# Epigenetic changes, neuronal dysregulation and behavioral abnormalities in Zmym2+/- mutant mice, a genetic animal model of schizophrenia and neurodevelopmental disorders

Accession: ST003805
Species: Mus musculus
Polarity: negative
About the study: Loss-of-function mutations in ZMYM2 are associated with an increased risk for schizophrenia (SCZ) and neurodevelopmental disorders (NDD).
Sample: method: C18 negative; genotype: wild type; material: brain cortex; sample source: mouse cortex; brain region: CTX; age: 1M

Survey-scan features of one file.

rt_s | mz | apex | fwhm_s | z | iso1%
622 | 140.986 | 3.7e5 | 2 | - | -
624 | 112.985 | 9.8e5 | 1 | - | -
624 | 538.314 | 5.2e5 | 3 | 1 | 26
626 | 118.927 | 8.5e5 | 2 | - | -
626 | 112.985 | 9.6e5 | 3 | - | -
626 | 140.986 | 3.6e5 | 3 | - | -
626 | 263.165 | 3.9e5 | 5 | 1 | 17
627 | 118.927 | 8.4e5 | 1 | - | -
628 | 114.934 | 2.1e6 | 20 | - | -
628 | 122.976 | 8.9e5 | 3 | - | -
628 | 118.918 | 2.0e6 | 9 | - | -
628 | 188.971 | 6.7e5 | 305 | - | -
629 | 118.927 | 9.8e5 | 3 | - | -
629 | 216.853 | 4.7e5 | 122 | - | -
630 | 89.024 | 8.4e5 | 2 | - | -
631 | 89.024 | 8.3e5 | 1 | - | -
632 | 112.985 | 1.0e6 | 3 | - | -
632 | 122.976 | 8.9e5 | 3 | - | -
632 | 116.925 | 3.5e5 | 8 | - | -
632 | 118.918 | 2.0e6 | 7 | - | -
633 | 112.985 | 9.7e5 | 3 | - | -
633 | 140.986 | 3.7e5 | 3 | - | -
633 | 121.999 | 4.7e5 | 5 | - | -
634 | 118.927 | 9.5e5 | 6 | - | -
634 | 89.024 | 8.5e5 | 8 | - | -
634 | 450.262 | 8.2e5 | 3 | 1 | 24
634 | 257.212 | 6.1e5 | 3 | 1 | 18
636 | 279.196 | 2.7e6 | 3 | 1 | 17
636 | 112.985 | 1.0e6 | 2 | 1 | 3
636 | 118.927 | 8.9e5 | 3 | - | -
636 | 485.144 | 8.2e5 | 3 | 1 | 22
636 | 140.986 | 4.0e5 | 5 | - | -
637 | 122.976 | 9.1e5 | 5 | - | -
638 | 112.985 | 8.9e5 | 1 | - | -
638 | 538.314 | 1.8e6 | 3 | 1 | 27
640 | 116.924 | 3.4e5 | 5 | - | -
640 | 118.927 | 9.3e5 | 3 | - | -
640 | 140.986 | 4.1e5 | 3 | - | -
641 | 112.985 | 9.5e5 | 4 | 1 | 3
641 | 122.976 | 8.7e5 | 3 | 1 | 3
641 | 89.024 | 8.4e5 | 5 | 1 | 3
643 | 315.253 | 1.1e6 | 3 | 1 | 19
644 | 112.985 | 9.6e5 | 2 | - | -
645 | 122.976 | 8.6e5 | 2 | - | -
646 | 118.918 | 2.0e6 | 14 | - | -
646 | 112.985 | 1.1e6 | 2 | - | -
646 | 118.927 | 1.0e6 | 6 | - | -
646 | 121.999 | 5.1e5 | 10 | - | -
647 | 89.024 | 8.3e5 | 4 | - | -
648 | 118.927 | 9.2e5 | 3 | - | -
648 | 122.976 | 8.3e5 | 3 | - | -
649 | 112.985 | 8.8e5 | 2 | - | -
650 | 114.934 | 2.2e6 | 27 | - | -
650 | 285.207 | 1.8e6 | 3 | 1 | 16
650 | 89.024 | 8.5e5 | 2 | - | -
650 | 281.142 | 6.0e5 | 7 | 1 | 14
650 | 121.999 | 5.0e5 | 3 | - | -
650 | 118.927 | 1.0e6 | 3 | - | -
651 | 255.196 | 3.6e5 | 3 | 1 | 19
652 | 89.024 | 8.8e5 | 9 | - | -
652 | 112.985 | 9.5e5 | 2 | - | -
652 | 201.906 | 4.5e5 | 107 | - | -
652 | 140.986 | 3.7e5 | 3 | - | -
652 | 118.918 | 2.1e6 | 1 | - | -
652 | 121.999 | 6.3e5 | 11 | - | -
652 | 115.921 | 5.2e5 | 157 | - | -
652 | 116.933 | 3.5e5 | 215 | - | -
652 | 171.139 | 3.4e5 | 4 | - | -
653 | 624.202 | 9.3e5 | 3 | 1 | 38
653 | 592.264 | 7.3e5 | 3 | 1 | 31
653 | 564.329 | 5.4e5 | 3 | 1 | 27
654 | 315.253 | 5.1e5 | 3 | 1 | 24
654 | 277.180 | 2.2e6 | 3 | 1 | 18
654 | 600.202 | 5.0e5 | 3 | 1 | 35
654 | 568.265 | 4.2e5 | 3 | 1 | 36
655 | 122.976 | 9.0e5 | 9 | - | -
656 | 612.329 | 3.0e6 | 3 | 1 | 35
656 | 118.927 | 9.0e5 | 4 | - | -
657 | 605.319 | 6.2e5 | 3 | 1 | 28
657 | 660.259 | 5.4e5 | 3 | 1 | 34
657 | 656.317 | 4.1e5 | 3 | 1 | 34
657 | 112.985 | 8.7e5 | 5 | - | -
657 | 122.976 | 8.2e5 | 1 | - | -
657 | 279.160 | 3.8e5 | 3 | 1 | 21
657 | 140.986 | 3.8e5 | 6 | - | -
658 | 118.918 | 2.0e6 | 6 | - | -
658 | 118.927 | 9.5e5 | 3 | - | -
659 | 122.976 | 8.8e5 | 3 | - | -
660 | 315.253 | 1.0e6 | 3 | 1 | 23
660 | 89.024 | 7.8e5 | 2 | - | -
661 | 112.986 | 9.6e5 | 2 | - | -
661 | 116.925 | 3.4e5 | 10 | - | -
663 | 318.011 | 4.1e5 | 7 | - | -
663 | 89.024 | 7.8e5 | 12 | 1 | 4
663 | 116.924 | 3.4e5 | 8 | - | -
664 | 609.254 | 1.3e6 | 3 | 1 | 32
664 | 476.277 | 1.2e6 | 3 | 1 | 24
664 | 122.976 | 9.3e5 | 3 | - | -
664 | 140.986 | 3.8e5 | 15 | - | -
664 | 622.244 | 1.4e6 | 3 | 1 | 28
664 | 664.194 | 7.2e5 | 3 | 1 | 42
664 | 644.226 | 6.0e5 | 3 | 1 | 25
664 | 660.252 | 5.3e5 | 3 | 1 | 33
664 | 582.235 | 3.9e5 | 3 | 1 | 35
665 | 598.244 | 5.1e5 | 3 | 1 | 30
666 | 600.202 | 1.9e6 | 3 | 1 | 32
666 | 568.264 | 1.4e6 | 3 | 1 | 29
666 | 585.254 | 4.9e5 | 3 | 1 | 30
666 | 122.976 | 9.2e5 | 2 | - | -
666 | 121.999 | 6.1e5 | 5 | - | -
666 | 680.317 | 5.4e5 | 3 | - | -
666 | 602.300 | 3.7e5 | 3 | 1 | 37
667 | 564.329 | 2.3e6 | 3 | 1 | 31
667 | 629.319 | 9.5e5 | 3 | 1 | 33
667 | 684.260 | 8.2e5 | 3 | 1 | 48
667 | 664.291 | 3.9e5 | 3 | 1 | 31
669 | 578.300 | 4.4e5 | 3 | 1 | 32
669 | 640.291 | 4.1e5 | 3 | 1 | 33
669 | 528.308 | 3.9e5 | 3 | 1 | 31
669 | 605.319 | 1.1e6 | 3 | 1 | 32
669 | 660.260 | 8.7e5 | 3 | 1 | 44
669 | 106.041 | 7.0e5 | 2 | - | -
669 | 656.317 | 5.8e5 | 3 | 1 | 36
669 | 118.918 | 2.3e6 | 3 | - | -
669 | 602.344 | 4.2e5 | 3 | 1 | 33
670 | 114.934 | 2.3e6 | 29 | - | -
670 | 122.976 | 9.5e5 | 1 | - | -
670 | 112.985 | 9.2e5 | 9 | - | -
670 | 116.924 | 3.7e5 | 6 | - | -
670 | 474.878 | 2.4e6 | 3 | 1 | 11
670 | 318.904 | 1.9e6 | 3 | 1 | 8
670 | 478.872 | 8.0e5 | 3 | 1 | 13
670 | 491.868 | 5.2e5 | 3 | 1 | 10
670 | 464.849 | 4.0e5 | 3 | 1 | 15
670 | 428.873 | 2.8e6 | 3 | 1 | 10
670 | 118.918 | 2.5e6 | 3 | - | -
670 | 316.907 | 1.5e6 | 3 | 1 | 6
670 | 426.876 | 1.4e6 | 3 | 1 | 10
670 | 472.881 | 1.3e6 | 3 | 1 | 11
670 | 432.867 | 9.6e5 | 3 | 1 | 9
670 | 280.930 | 3.9e5 | 3 | - | -
670 | 282.927 | 3.8e5 | 3 | - | -
671 | 118.927 | 1.0e6 | 7 | - | -
671 | 122.976 | 9.8e5 | 3 | - | -
671 | 243.899 | 8.4e5 | 24 | - | -
671 | 100.933 | 6.8e5 | 182 | - | -
671 | 129.976 | 4.9e5 | 31 | - | -
672 | 121.999 | 5.7e5 | 5 | 1 | 6
673 | 271.227 | 6.1e5 | 3 | 1 | 17
673 | 121.999 | 5.6e5 | 2 | 1 | 6
674 | 291.160 | 1.4e6 | 3 | 1 | 19
674 | 118.927 | 1.0e6 | 5 | - | -
674 | 112.986 | 9.3e5 | 4 | 1 | 3
674 | 122.976 | 8.7e5 | 1 | - | -
674 | 371.243 | 5.7e5 | 3 | 1 | 21
676 | 89.024 | 6.8e5 | 1 | - | -
676 | 277.144 | 5.0e5 | 3 | 1 | 19
676 | 122.976 | 9.3e5 | 2 | - | -
678 | 557.319 | 3.0e6 | 3 | 1 | 29
678 | 612.259 | 2.4e6 | 3 | 1 | 34
678 | 608.316 | 1.5e6 | 3 | 1 | 28
678 | 530.301 | 1.1e6 | 3 | 1 | 26
678 | 592.291 | 1.0e6 | 3 | 1 | 25
678 | 89.024 | 7.6e5 | 5 | 1 | 4
678 | 584.319 | 3.7e5 | 3 | 1 | 27
678 | 554.345 | 1.2e6 | 3 | 1 | 28
678 | 480.308 | 1.0e6 | 3 | 1 | 29
678 | 112.985 | 8.4e5 | 2 | - | -
680 | 122.976 | 9.6e5 | 5 | - | -
680 | 271.227 | 1.2e6 | 4 | 1 | 18
680 | 112.985 | 9.1e5 | 3 | - | -
680 | 99.926 | 3.4e5 | 9 | - | -
681 | 118.927 | 9.4e5 | 7 | - | -
681 | 313.181 | 6.5e5 | 3 | 1 | 21
682 | 118.918 | 2.0e6 | 7 | - | -
683 | 271.992 | 1.8e6 | 4 | 1 | 11
683 | 122.976 | 8.2e5 | 2 | - | -
684 | 89.024 | 7.1e5 | 1 | - | -
684 | 526.293 | 6.5e5 | 3 | 1 | 32
685 | 227.007 | 8.6e5 | 3 | 1 | 12
685 | 89.024 | 7.4e5 | 2 | 1 | 4
686 | 118.918 | 2.0e6 | 7 | - | -
686 | 112.985 | 9.9e5 | 3 | - | -
686 | 118.927 | 9.3e5 | 7 | - | -
687 | 122.976 | 8.4e5 | 2 | - | -
687 | 89.024 | 8.1e5 | 1 | - | -
689 | 112.985 | 9.2e5 | 2 | - | -
689 | 89.024 | 7.2e5 | 2 | - | -
690 | 122.976 | 8.7e5 | 4 | - | -
690 | 112.985 | 8.9e5 | 2 | - | -
691 | 552.202 | 2.0e6 | 2 | 1 | 32
691 | 520.264 | 1.6e6 | 3 | 1 | 26
691 | 122.976 | 9.5e5 | 5 | - | -
691 | 89.024 | 7.9e5 | 14 | - | -
691 | 537.254 | 6.5e5 | 2 | 1 | 21
691 | 299.222 | 6.2e5 | 3 | 1 | 18
691 | 550.244 | 4.7e5 | 2 | 1 | 27
691 | 592.194 | 3.5e5 | 2 | 1 | 26
691 | 118.927 | 8.8e5 | 5 | - | -
691 | 112.985 | 8.0e5 | 1 | - | -
